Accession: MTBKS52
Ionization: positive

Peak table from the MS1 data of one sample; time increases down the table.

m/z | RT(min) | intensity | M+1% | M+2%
130.974 | 11.38 | 2.1e1 | - | -
368.139 | 11.38 | 2.1e1 | - | -
497.280 | 11.40 | 8.5e1 | - | -
560.343 | 11.40 | 8.1e1 | - | -
532.312 | 11.40 | 6.1e1 | - | -
355.266 | 11.40 | 4.8e1 | - | -
155.005 | 11.40 | 3.0e1 | - | -
158.002 | 11.41 | 1.9e1 | - | -
558.132 | 11.42 | 7.5e1 | - | -
696.379 | 11.42 | 5.2e1 | - | -
241.192 | 11.42 | 5.0e1 | - | -
1063.341 | 11.42 | 4.2e1 | - | -
443.172 | 11.42 | 3.1e1 | - | -
559.140 | 11.43 | 6.8e1 | 55 | -
483.294 | 11.43 | 3.0e1 | - | -
1005.443 | 11.43 | 2.3e1 | 91 | -
529.217 | 11.44 | 7.9e1 | 31 | -
1065.340 | 11.44 | 5.4e1 | - | -
1156.573 | 11.44 | 2.6e1 | - | -
991.426 | 11.45 | 3.5e1 | - | -
508.244 | 11.45 | 3.2e1 | - | -
211.033 | 11.45 | 2.6e1 | - | -
336.252 | 11.46 | 7.6e1 | - | -
561.141 | 11.46 | 7.5e1 | - | -
467.091 | 11.46 | 3.4e1 | - | -
532.189 | 11.46 | 2.3e1 | - | -
1040.360 | 11.46 | 2.1e1 | - | -
1032.412 | 11.46 | 2.0e1 | - | -
1034.417 | 11.46 | 1.8e1 | - | -
275.194 | 11.47 | 5.4e1 | - | -
534.178 | 11.47 | 3.2e1 | - | -
155.013 | 11.47 | 3.2e1 | - | -
1569.530 | 11.47 | 2.0e1 | - | -
370.145 | 11.47 | 2.0e1 | - | -
528.208 | 11.48 | 7.3e1 | - | -
558.125 | 11.48 | 6.0e1 | - | -
413.188 | 11.48 | 3.5e1 | - | -
563.156 | 11.48 | 3.3e1 | - | -
410.181 | 11.48 | 3.3e1 | - | -
1013.430 | 11.48 | 3.1e1 | - | -
1067.348 | 11.48 | 3.1e1 | - | -
155.008 | 11.48 | 3.7e1 | - | -
1035.380 | 11.48 | 3.1e1 | - | -
1078.421 | 11.48 | 3.0e1 | - | -
392.160 | 11.48 | 3.0e1 | - | -
1068.364 | 11.48 | 2.4e1 | - | -
985.466 | 11.49 | 8.2e1 | - | -
540.718 | 11.49 | 3.7e1 | - | -
1031.392 | 11.49 | 3.2e1 | - | -
1038.382 | 11.50 | 3.6e1 | - | -
1039.345 | 11.50 | 2.1e1 | - | -
1073.400 | 11.50 | 1.5e1 | - | -
502.288 | 11.51 | 4.7e1 | - | -
490.238 | 11.51 | 2.3e1 | - | -
535.182 | 11.51 | 2.2e1 | - | -
1501.734 | 11.51 | 1.7e1 | - | -
1019.511 | 11.52 | 3.2e1 | - | -
1047.471 | 11.52 | 3.2e1 | - | -
526.753 | 11.52 | 2.5e1 | - | -
1082.441 | 11.52 | 2.0e1 | - | -
541.236 | 11.52 | 2.0e1 | - | -
1077.429 | 11.53 | 3.0e1 | - | -
278.613 | 11.53 | 2.5e1 | - | -
461.257 | 11.53 | 2.4e1 | - | -
638.146 | 11.53 | 1.8e1 | - | -
1021.494 | 11.53 | 1.7e1 | - | -
1061.572 | 11.53 | 5.8e1 | - | -
528.232 | 11.53 | 4.2e1 | - | -
1027.509 | 11.53 | 3.2e1 | - | -
1049.483 | 11.53 | 2.7e1 | - | -
527.737 | 11.53 | 2.5e1 | - | -
541.725 | 11.53 | 2.5e1 | - | -
287.621 | 11.54 | 6.5e1 | - | -
566.308 | 11.54 | 2.1e1 | - | -
1066.496 | 11.54 | 1.9e1 | - | -
548.261 | 11.55 | 6.7e1 | 66 | -
287.616 | 11.55 | 6.0e1 | 32 | -
288.617 | 11.55 | 4.7e1 | - | -
596.264 | 11.55 | 3.9e1 | - | -
806.914 | 11.55 | 3.3e1 | - | -
539.212 | 11.55 | 2.9e1 | - | -
289.623 | 11.55 | 2.8e1 | - | -
633.156 | 11.56 | 6.2e1 | 40 | -
637.159 | 11.56 | 4.9e1 | - | -
548.758 | 11.56 | 4.8e1 | 46 | -
619.211 | 11.56 | 4.3e1 | - | -
547.756 | 11.56 | 3.8e1 | - | -
1120.473 | 11.56 | 2.7e1 | - | -
550.264 | 11.56 | 1.9e1 | - | -
547.265 | 11.57 | 8.4e1 | - | -
635.158 | 11.57 | 8.0e1 | - | -
807.888 | 11.57 | 3.3e1 | - | -
287.112 | 11.57 | 2.9e1 | - | -
405.238 | 11.57 | 2.0e1 | - | -
524.548 | 11.57 | 1.8e1 | - | -
1087.474 | 11.58 | 3.0e1 | - | -
806.385 | 11.58 | 2.5e1 | - | -
1060.503 | 11.58 | 2.4e1 | - | -
546.755 | 11.59 | 7.1e1 | - | -
596.276 | 11.59 | 4.0e1 | - | -
423.249 | 11.59 | 3.1e1 | - | -
575.207 | 11.59 | 1.8e1 | - | -
541.741 | 11.59 | 1.6e1 | - | -
610.206 | 11.59 | 4.3e1 | - | -
632.155 | 11.59 | 3.5e1 | - | -
802.892 | 11.59 | 2.9e1 | - | -
143.967 | 11.59 | 2.0e1 | - | -
569.201 | 11.60 | 8.0e1 | - | -
544.749 | 11.60 | 6.6e1 | - | -
545.240 | 11.60 | 6.6e1 | - | -
571.199 | 11.60 | 5.2e1 | - | -
498.277 | 11.60 | 5.1e1 | - | -
601.225 | 11.60 | 5.0e1 | - | -
505.197 | 11.60 | 3.8e1 | - | -
801.876 | 11.60 | 3.7e1 | - | -
573.198 | 11.60 | 3.3e1 | - | -
407.170 | 11.60 | 3.1e1 | - | -
572.195 | 11.60 | 2.9e1 | - | -
1153.437 | 11.60 | 2.1e1 | - | -
1047.562 | 11.60 | 2.0e1 | - | -
1117.468 | 11.60 | 1.6e1 | - | -
243.204 | 11.61 | 6.9e1 | - | -
801.363 | 11.61 | 4.2e1 | - | -
1149.414 | 11.61 | 4.1e1 | - | -
1151.410 | 11.61 | 3.6e1 | - | -
406.156 | 11.61 | 3.2e1 | - | -
158.001 | 11.61 | 2.6e1 | - | -
571.211 | 11.62 | 5.9e1 | - | -
1082.453 | 11.62 | 4.1e1 | - | -
311.012 | 11.62 | 3.3e1 | - | -
139.989 | 11.62 | 3.0e1 | - | -
229.140 | 11.62 | 2.5e1 | - | -
800.375 | 11.63 | 5.4e1 | - | -
542.746 | 11.63 | 5.1e1 | - | -
801.382 | 11.63 | 4.5e1 | - | -
431.169 | 11.63 | 3.5e1 | - | -
287.106 | 11.63 | 3.4e1 | - | -
1085.470 | 11.63 | 2.8e1 | - | -
141.959 | 11.63 | 2.2e1 | - | -
583.231 | 11.63 | 2.2e1 | - | -
562.355 | 11.63 | 2.0e1 | - | -
110.021 | 11.63 | 1.9e1 | - | -
243.208 | 11.64 | 7.5e1 | - | -
286.110 | 11.64 | 3.8e1 | - | -
492.278 | 11.64 | 2.9e1 | - | -
799.385 | 11.64 | 2.7e1 | 85 | -
115.969 | 11.64 | 2.1e1 | - | -
472.204 | 11.64 | 2.0e1 | - | -
244.216 | 11.64 | 1.7e1 | - | -
511.221 | 11.64 | 8.8e1 | - | -
1165.403 | 11.64 | 1.6e1 | - | -
617.203 | 11.65 | 2.6e1 | - | -
309.011 | 11.65 | 2.3e1 | - | -
128.958 | 11.68 | 1.8e1 | - | -
140.999 | 11.68 | 1.7e1 | - | -
653.173 | 11.69 | 1.6e1 | - | -
598.268 | 11.70 | 3.4e1 | - | -
653.193 | 11.70 | 1.7e1 | - | -
158.961 | 11.70 | 5.7e1 | - | -
478.263 | 11.70 | 5.0e1 | - | -
130.970 | 11.70 | 2.0e1 | - | -
165.986 | 11.71 | 1.6e1 | - | -
182.968 | 11.72 | 2.5e1 | - | -
184.987 | 11.73 | 2.5e1 | - | -
487.224 | 11.73 | 1.5e1 | - | -
521.317 | 11.75 | 3.2e1 | - | -
504.245 | 11.75 | 3.1e1 | - | -
139.991 | 11.76 | 4.1e1 | - | -
524.262 | 11.77 | 4.2e1 | - | -
158.006 | 11.78 | 2.5e1 | - | -
112.522 | 11.78 | 2.0e1 | - | -
544.224 | 11.78 | 1.9e1 | - | -
113.018 | 11.79 | 1.8e1 | - | -
113.969 | 11.80 | 3.8e1 | - | -
184.983 | 11.80 | 3.1e1 | - | -
1102.959 | 11.80 | 2.5e1 | - | -
508.247 | 11.84 | 5.2e1 | - | -
313.264 | 11.84 | 3.0e1 | - | -
113.021 | 11.84 | 1.5e1 | - | -
141.966 | 11.85 | 4.0e1 | - | -
184.981 | 11.85 | 2.9e1 | - | -
128.957 | 11.85 | 2.1e1 | - | -
115.971 | 11.85 | 1.9e1 | - | -
455.273 | 11.86 | 4.1e1 | - | -
518.280 | 11.86 | 1.5e1 | - | -
271.051 | 11.87 | 1.8e1 | - | -
253.037 | 11.88 | 3.5e1 | - | -
565.149 | 11.88 | 2.7e1 | - | -
531.208 | 11.88 | 1.6e1 | - | -
253.043 | 11.89 | 3.7e1 | - | -
465.232 | 11.90 | 3.3e1 | - | -
115.968 | 11.90 | 1.8e1 | - | -
261.213 | 11.91 | 3.7e1 | - | -
563.157 | 11.91 | 3.1e1 | - | -
471.107 | 11.91 | 1.9e1 | - | -
529.224 | 11.91 | 8.1e1 | 43 | -
337.264 | 11.91 | 1.8e1 | - | -
469.103 | 11.92 | 1.9e1 | - | -
415.207 | 11.94 | 2.6e1 | - | -
433.213 | 11.95 | 5.4e1 | - | -
